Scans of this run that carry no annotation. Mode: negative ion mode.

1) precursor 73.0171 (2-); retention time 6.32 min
73.028 100

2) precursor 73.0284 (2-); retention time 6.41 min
73.028 100

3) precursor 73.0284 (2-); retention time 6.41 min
73.028 100

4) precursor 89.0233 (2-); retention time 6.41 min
89.023 100
59.013 3
77.945 2
107.884 2
83.794 2
79.831 2
71.013 2
70.431 2
59.067 1

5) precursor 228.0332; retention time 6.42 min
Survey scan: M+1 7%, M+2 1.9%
150.055 100
184.043 97
156.048 59
228.034 32
122.060 29
138.055 25
151.063 13
126.055 12
86.990 9
124.039 9
125.029 8
96.044 7
56.979 6
58.995 5

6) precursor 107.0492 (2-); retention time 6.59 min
107.049 100
65.039 11
79.054 6
83.431 1
121.782 1
58.937 1
122.032 1
83.536 1
77.942 1
86.365 1
56.460 1
70.698 1
55.158 1
85.412 1

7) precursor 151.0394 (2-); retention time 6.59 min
107.049 100
93.034 95
121.029 71
65.039 26
95.049 14
109.028 14
108.020 11
151.039 10
136.015 10
83.049 10
111.044 9
133.274 5
65.042 5
121.784 4

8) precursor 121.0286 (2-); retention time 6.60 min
121.029 100
93.034 17
107.880 2
79.018 1
58.937 1
83.842 1
76.880 1
76.896 1
76.875 1
84.024 1
77.942 1
132.960 1
87.784 1
76.774 1

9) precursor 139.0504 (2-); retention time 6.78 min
155.317 100
121.787 86
76.903 79
70.670 78
76.986 77
77.943 73
70.737 69
139.051 69
70.626 66
84.070 66
80.413 63
80.358 61
88.005 59
77.001 59

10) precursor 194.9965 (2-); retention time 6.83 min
80.964 100
194.997 94
87.008 4
79.956 3

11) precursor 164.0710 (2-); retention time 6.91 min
147.044 100
164.071 90
72.008 24
120.045 11
106.028 2

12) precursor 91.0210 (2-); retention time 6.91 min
74.990 100
93.000 69
91.021 17
59.966 12
75.961 5
59.013 3

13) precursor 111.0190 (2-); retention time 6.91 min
111.019 100
54.130 4
107.888 4
84.059 3
58.939 3
88.013 3
87.949 3
80.443 3
101.672 3
84.221 3
80.166 3
70.782 3
106.754 2
70.652 2

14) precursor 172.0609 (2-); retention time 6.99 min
172.061 100
84.044 33
128.071 25
126.055 6
110.060 5
88.039 3
130.050 2
133.142 1
155.303 1
155.289 1
66.034 1
183.487 1
77.947 1
77.306 1

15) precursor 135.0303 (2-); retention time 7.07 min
135.030 100
92.024 66
65.013 8
66.008 3

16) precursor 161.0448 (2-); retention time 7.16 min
101.023 100
161.045 80
73.028 71
87.008 63
71.013 38
143.034 26
59.013 22
159.029 21
85.029 20
99.044 12
99.007 11
113.023 10
72.992 9
97.028 4

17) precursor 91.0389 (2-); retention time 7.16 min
74.990 100
93.000 65
59.013 33
59.966 10
75.961 5
72.992 3
71.013 2

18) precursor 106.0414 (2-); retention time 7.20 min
106.041 100
77.762 98
87.540 90
76.473 88
83.486 82
79.959 75
83.558 73
121.787 73
123.169 69
100.915 68
76.318 68
54.129 66
67.393 66
87.956 66

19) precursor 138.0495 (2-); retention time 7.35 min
147.044 100
161.060 63
148.051 26
119.049 22
133.065 20
155.261 11
177.055 11
194.057 9
133.114 9
183.443 9
92.442 8
141.054 8
80.528 8
77.947 7

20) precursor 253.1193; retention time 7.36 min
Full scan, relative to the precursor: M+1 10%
253.120 100
94.029 42
124.040 34
66.034 11
223.109 5
179.082 3
128.071 3
133.040 1

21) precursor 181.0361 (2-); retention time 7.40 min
181.036 100
166.013 8
110.035 7
138.030 6
156.041 4
123.007 4
112.051 1
121.028 1
109.039 1
69.008 1

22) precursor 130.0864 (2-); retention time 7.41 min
130.087 100
77.203 2
84.386 1
133.094 1
77.942 1
84.474 1
84.381 1
133.084 1
77.762 1
77.947 1
107.880 1
96.225 1
70.903 1
92.615 1

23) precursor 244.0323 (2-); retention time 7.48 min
181.036 100
116.071 8
61.987 5
110.035 5
166.013 4
138.030 2
182.130 2
200.141 2

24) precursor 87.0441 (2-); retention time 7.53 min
87.044 100
83.507 2
79.819 2
70.700 2
76.390 2
83.799 1
73.313 1
96.228 1
83.681 1
54.128 1
76.442 1
83.542 1
73.201 1
83.484 1

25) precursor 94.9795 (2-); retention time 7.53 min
76.969 100
94.980 51
79.956 5

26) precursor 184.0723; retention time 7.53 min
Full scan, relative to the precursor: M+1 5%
140.082 100
184.074 12
125.059 7
110.035 3
94.029 3
124.040 3

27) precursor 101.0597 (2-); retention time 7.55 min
101.060 100
56.995 26
60.992 16
76.840 3
77.099 3
88.159 3
73.609 3
74.982 3
80.356 3
70.703 3
73.644 3
70.721 2
96.983 2
73.893 2

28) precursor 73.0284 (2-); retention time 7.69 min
73.028 100
83.425 1

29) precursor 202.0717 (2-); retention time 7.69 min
202.072 100
84.044 14
140.071 8
156.066 7
59.013 6
184.061 5
158.082 3
61.987 1
71.013 1
112.039 1

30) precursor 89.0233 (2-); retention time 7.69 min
89.023 100
71.012 3
59.013 3
87.263 2
83.339 2
96.231 2
100.847 2
83.279 2
83.273 2
79.679 2
87.007 2
70.700 2
67.198 2
96.126 1

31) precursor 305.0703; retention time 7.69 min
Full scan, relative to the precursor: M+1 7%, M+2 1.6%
305.070 100
96.959 39
225.113 17
59.013 8
79.956 3
71.013 2
161.045 2
113.023 2
143.034 1

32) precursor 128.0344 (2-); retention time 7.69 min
128.035 100
132.885 3
76.944 2
84.105 2
107.883 2
86.364 2
84.221 2
121.787 2
80.461 2
73.688 2
84.002 2
82.029 2
70.668 2
76.831 2

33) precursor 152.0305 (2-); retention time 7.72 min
96.959 100
245.049 32
79.956 32
59.013 25
106.979 4
108.052 3
95.951 3
246.051 3

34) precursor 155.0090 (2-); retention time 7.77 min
111.019 100
155.009 4

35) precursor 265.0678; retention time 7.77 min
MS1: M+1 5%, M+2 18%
202.072 100
61.987 56
84.044 4
94.029 4
59.013 2

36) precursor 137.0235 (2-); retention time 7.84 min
93.034 100
137.024 27

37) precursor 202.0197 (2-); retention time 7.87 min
84.044 100
59.013 55
140.071 49
156.066 43
184.061 29
158.082 22
71.013 4
112.039 4
66.034 4

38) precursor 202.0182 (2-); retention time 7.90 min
84.044 100
59.013 56
140.071 46
156.066 45
184.061 26
158.082 23
112.039 5
71.013 5
66.034 4

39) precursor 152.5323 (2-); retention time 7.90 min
96.959 100
59.013 29
98.955 24
246.052 22
79.956 16
247.044 7
98.963 5
245.048 5
97.958 5
81.952 5
60.016 4

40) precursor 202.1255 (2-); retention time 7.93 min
84.044 100
59.013 59
140.071 49
156.066 46
184.061 29
158.082 24
112.039 6
71.013 5

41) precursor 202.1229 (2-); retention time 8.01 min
84.044 100
59.013 57
140.071 47
156.066 46
184.061 31
158.082 22
71.013 6
112.039 5

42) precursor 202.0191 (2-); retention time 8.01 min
84.044 100
59.013 58
156.066 51
140.071 50
184.061 31
158.082 24
71.013 5
112.039 4
66.034 4

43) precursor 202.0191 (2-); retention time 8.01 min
84.044 100
59.013 58
140.071 55
156.066 49
184.061 31
158.082 26
112.039 6
71.013 6

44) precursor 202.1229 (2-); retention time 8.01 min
84.044 100
59.013 55
140.071 54
156.066 46
184.061 29
158.082 24
71.013 5
112.039 5

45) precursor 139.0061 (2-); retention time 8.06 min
139.006 100
79.956 53
80.964 10
136.991 1

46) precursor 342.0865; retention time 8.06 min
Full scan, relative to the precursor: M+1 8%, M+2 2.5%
139.006 100
79.956 29
80.964 5

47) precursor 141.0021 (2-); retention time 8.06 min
141.002 100
81.952 55
81.960 11
82.960 8
96.959 4
79.956 2

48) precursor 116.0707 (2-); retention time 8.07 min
116.071 100
133.388 4
70.696 3
87.446 3
79.989 3
83.521 3
87.563 3
83.699 3
64.413 3
67.802 3
58.935 2
124.965 2

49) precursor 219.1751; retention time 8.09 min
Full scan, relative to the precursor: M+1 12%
219.176 100
107.878 1
58.937 1

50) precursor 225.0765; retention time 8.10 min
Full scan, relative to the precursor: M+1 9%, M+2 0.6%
123.044 100
101.023 91
163.076 52
225.077 35
207.066 18
122.036 7
59.013 6
95.049 5

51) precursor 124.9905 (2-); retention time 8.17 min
124.991 100
79.956 54
94.980 31
106.980 8

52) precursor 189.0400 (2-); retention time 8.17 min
129.019 100
189.040 47
174.017 28
99.008 16
129.055 5
145.061 4
86.000 3
71.013 3
68.997 2

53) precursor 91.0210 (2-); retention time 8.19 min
74.990 100
93.000 68
91.021 17
59.966 12
75.961 5
59.013 4

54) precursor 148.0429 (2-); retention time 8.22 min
148.043 100
155.492 24
100.039 15
133.313 15
77.203 14
54.130 13
113.276 13
107.890 13
80.630 13
102.375 12
70.700 12
107.882 12
88.450 12
107.564 11

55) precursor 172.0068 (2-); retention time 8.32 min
172.007 100
79.956 31
108.044 4
107.037 1

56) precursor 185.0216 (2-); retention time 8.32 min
110.984 100
78.958 94
185.022 83
152.996 10

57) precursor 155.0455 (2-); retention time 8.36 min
155.046 100
109.040 77
137.035 24
93.045 20
72.992 9
81.045 9

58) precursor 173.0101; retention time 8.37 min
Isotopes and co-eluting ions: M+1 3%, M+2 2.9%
173.010 100
79.956 30
109.048 3
80.956 3
130.050 2
154.946 2
116.070 1
129.102 1
129.091 1
155.115 1

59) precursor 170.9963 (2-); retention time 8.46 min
170.996 100
96.959 56
127.076 6
59.013 4
79.956 2

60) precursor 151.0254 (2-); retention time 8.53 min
151.026 100
108.019 23
126.030 2
107.049 2
83.024 1
109.002 1
133.014 1

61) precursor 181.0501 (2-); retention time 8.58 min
137.060 100
95.049 22
181.049 2

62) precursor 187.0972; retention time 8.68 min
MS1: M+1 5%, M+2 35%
187.097 100
125.096 90
97.064 4

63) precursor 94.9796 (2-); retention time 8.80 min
76.969 100
94.980 39

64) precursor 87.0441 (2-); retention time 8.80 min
87.044 100
76.840 5
76.836 4
70.699 4
70.572 4
73.604 4
96.231 4
67.719 4
96.717 3
80.302 3
54.130 3
67.786 3
73.732 3

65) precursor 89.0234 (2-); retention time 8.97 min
89.023 100
59.012 3
71.012 2
80.602 2
84.312 2
77.115 2
80.490 2
70.657 2
70.787 2
84.307 2
77.131 2
76.439 2
73.878 1
70.860 1

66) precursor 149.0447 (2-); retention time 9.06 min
149.045 100
59.013 40
131.034 33
85.029 10
71.013 3
83.012 2
155.692 2
76.659 2
57.033 2
106.618 2
73.028 2
72.992 2
83.697 2
83.320 1

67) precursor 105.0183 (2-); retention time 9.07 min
105.018 100
72.992 32
75.008 29
59.013 11
77.946 2
84.342 2
58.938 2
107.884 2
96.227 2
73.968 2
77.001 2
84.218 2
77.237 2
121.794 1

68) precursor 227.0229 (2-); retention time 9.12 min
227.023 100
80.964 67
115.039 7
127.039 7
209.012 5
79.956 3
145.049 3
183.112 2
113.034 2
71.012 2
97.028 2

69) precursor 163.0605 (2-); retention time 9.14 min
163.061 100
117.055 30
145.050 9
69.034 4
85.028 3
71.013 2
59.013 2
161.045 2
87.044 2
57.033 2
81.033 2
99.044 1
133.217 1
115.039 1

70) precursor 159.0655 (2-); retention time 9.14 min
159.066 100
113.060 9
83.049 7
157.050 6
121.028 2
95.049 2
85.064 1
133.152 1
123.044 1
141.055 1
107.879 1
155.306 1
86.364 1
115.075 1

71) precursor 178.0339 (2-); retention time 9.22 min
79.956 100
214.018 92
296.060 61
114.055 51
134.061 43
216.103 41
178.034 23
185.999 16
119.049 14
199.007 13
240.033 10
297.063 8
300.327 4
215.021 4

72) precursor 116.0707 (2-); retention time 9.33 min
116.071 100
133.410 2
77.272 2
84.394 2
73.969 1
73.952 1
84.515 1
84.548 1
80.687 1
70.435 1
119.369 1
70.916 1
77.287 1
63.900 1

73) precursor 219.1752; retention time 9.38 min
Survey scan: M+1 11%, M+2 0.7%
219.176 100
155.871 1
133.050 1
133.065 1

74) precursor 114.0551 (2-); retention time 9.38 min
114.055 100
84.410 2
86.369 2
80.485 2
133.284 1
80.701 1
84.415 1
73.799 1
96.233 1
92.431 1
54.130 1
80.741 1
70.818 1
58.940 1

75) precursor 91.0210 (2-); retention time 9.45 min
74.990 100
93.000 69
91.021 17
59.966 12
75.961 4
59.012 3

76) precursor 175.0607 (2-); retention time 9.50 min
175.061 100
115.039 64
85.065 27
113.060 24
157.050 10
145.061 9
131.070 6
131.046 4
59.013 2

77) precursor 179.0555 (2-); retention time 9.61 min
179.056 100
73.028 29
161.045 18
59.013 18
75.008 16
131.034 8
71.013 6
149.045 5
133.049 4
119.034 3
89.023 3
143.034 3
87.008 2
85.028 1

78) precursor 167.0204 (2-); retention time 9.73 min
167.021 100
124.014 22
96.019 6
69.008 3
142.024 2
97.003 2
155.350 1

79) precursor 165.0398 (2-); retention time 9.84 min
165.040 100
75.008 46
147.029 13
59.013 7
129.019 4
149.009 4
72.992 3
121.065 3
121.028 2
71.013 2
119.049 2
57.033 2
87.008 2

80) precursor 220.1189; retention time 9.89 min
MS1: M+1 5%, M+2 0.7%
60.992 100
99.044 24
158.118 13
128.070 4
176.055 4

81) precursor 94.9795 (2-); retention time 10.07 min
76.969 100
94.980 43

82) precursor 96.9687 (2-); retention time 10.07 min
78.966 100
60.992 43
76.969 25
77.111 9
77.115 8
70.820 8
84.283 8
77.131 7
67.956 7
77.023 6
73.865 6
77.952 6
107.892 6
70.838 6

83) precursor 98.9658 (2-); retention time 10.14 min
60.992 100
83.613 31
79.940 29
76.504 29
76.499 27
86.369 26
91.768 25
79.935 24
87.551 24
96.296 23
87.545 23
96.232 21
73.280 21
70.256 20

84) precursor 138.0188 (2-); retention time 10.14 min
94.029 100
138.019 28
66.034 9

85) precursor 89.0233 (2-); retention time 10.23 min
89.023 100
59.013 3
71.012 3
77.944 2
86.363 2
70.697 2
68.073 2
94.993 2
73.934 2
92.568 2
84.348 1
104.928 1
64.417 1
84.319 1

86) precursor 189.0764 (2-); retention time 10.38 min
189.077 100
127.076 17
143.071 11
97.065 2
171.066 1
125.060 1
133.333 1
73.868 1
155.518 1
109.064 1
133.321 1
77.941 1
157.014 1
77.099 1

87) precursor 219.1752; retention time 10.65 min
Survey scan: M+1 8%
219.175 100
107.883 1

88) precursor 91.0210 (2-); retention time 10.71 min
74.990 100
93.000 68
91.021 18
59.966 11
75.961 4
59.013 2

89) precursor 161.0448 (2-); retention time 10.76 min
161.045 100
87.008 54
71.013 49
89.023 41
113.024 27
71.049 24
85.029 21
99.044 18
95.013 13
101.023 11
73.028 11
59.013 9
117.055 8
143.034 8

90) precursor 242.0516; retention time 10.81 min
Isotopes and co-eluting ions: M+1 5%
61.987 100
128.034 6

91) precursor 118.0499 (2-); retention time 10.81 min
74.024 100
72.008 66
118.050 41
122.275 5
83.675 5
83.558 5
83.636 5
91.836 4
133.449 4
83.749 4
76.439 4
91.915 4
101.187 4
107.885 4

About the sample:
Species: Homo sapiens
MS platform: Thermo Q Exactive HF hybrid Orbitrap
Preparation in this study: Stool polar metabolite extraction at 10 mg/mL; HILIC (SeQuant ZIC-pHILIC) LC-MS/MS on Thermo Q Exactive HF with data-dependent acquisition.
Sample: material: feces; clinical group: not peanut allergic (tolerant); allergic infant: Tolerant 8 yrs; chromatography: HILIC; SeQuant ZIC-pHILIC (150 x 2.1 mm,5um)
Dataset: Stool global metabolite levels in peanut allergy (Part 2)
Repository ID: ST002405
